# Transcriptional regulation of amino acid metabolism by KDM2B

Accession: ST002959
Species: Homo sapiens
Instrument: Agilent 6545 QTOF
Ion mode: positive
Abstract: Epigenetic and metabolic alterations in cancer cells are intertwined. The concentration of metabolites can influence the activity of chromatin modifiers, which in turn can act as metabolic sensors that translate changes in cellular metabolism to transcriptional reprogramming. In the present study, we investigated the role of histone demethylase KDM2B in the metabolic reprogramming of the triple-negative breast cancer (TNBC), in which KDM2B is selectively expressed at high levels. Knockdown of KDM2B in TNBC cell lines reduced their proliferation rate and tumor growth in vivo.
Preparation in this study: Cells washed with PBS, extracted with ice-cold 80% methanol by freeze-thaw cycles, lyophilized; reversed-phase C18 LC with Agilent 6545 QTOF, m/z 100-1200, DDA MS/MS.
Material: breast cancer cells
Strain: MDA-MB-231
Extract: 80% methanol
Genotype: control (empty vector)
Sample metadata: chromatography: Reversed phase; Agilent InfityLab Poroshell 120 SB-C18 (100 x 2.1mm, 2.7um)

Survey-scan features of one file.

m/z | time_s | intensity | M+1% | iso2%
352.6937 | 268 | 3.2e5 | 51 | -
335.1970 | 268 | 2.4e5 | - | -
456.2328 | 268 | 2.3e5 | - | -
309.0051 | 268 | 2.1e5 | - | -
318.0463 | 268 | 2.0e5 | - | -
461.2088 | 269 | 1.3e6 | 22 | -
184.0962 | 269 | 8.7e5 | - | -
290.1751 | 269 | 7.7e5 | - | -
492.1384 | 269 | 7.2e5 | - | -
90.0553 | 269 | 4.4e5 | - | -
223.1063 | 269 | 3.8e5 | - | -
258.0735 | 269 | 3.1e5 | - | -
306.0630 | 269 | 2.8e5 | - | -
98.0233 | 269 | 2.6e5 | - | -
447.2137 | 269 | 2.4e5 | - | -
310.0134 | 269 | 2.4e5 | - | -
345.1102 | 269 | 2.3e5 | - | -
477.1743 | 269 | 2.3e5 | - | -
473.2091 | 269 | 2.1e5 | - | -
367.1867 | 269 | 1.8e5 | - | -
293.2058 | 269 | 1.8e5 | - | -
111.0804 | 269 | 1.8e5 | - | -
176.0928 | 269 | 1.7e5 | - | -
238.1067 | 269 | 3.7e5 | - | -
422.2485 | 269 | 3.2e5 | - | -
494.1982 | 269 | 2.8e5 | - | -
333.1647 | 269 | 2.1e5 | - | -
247.1009 | 270 | 7.3e5 | 32 | -
346.1597 | 271 | 2.5e5 | 16 | -
233.0581 | 271 | 1.3e6 | - | -
209.1015 | 273 | 1.9e5 | - | -
254.1587 | 273 | 1.8e5 | - | -
136.0616 | 274 | 2.6e5 | - | -
189.1226 | 276 | 9.2e5 | - | -
212.1487 | 276 | 5.5e5 | - | -
240.1797 | 276 | 5.3e5 | - | -
152.1278 | 276 | 1.3e6 | - | -
180.1588 | 276 | 7.5e5 | - | -
135.1013 | 276 | 6.5e5 | - | -
224.1659 | 277 | 2.1e5 | - | -
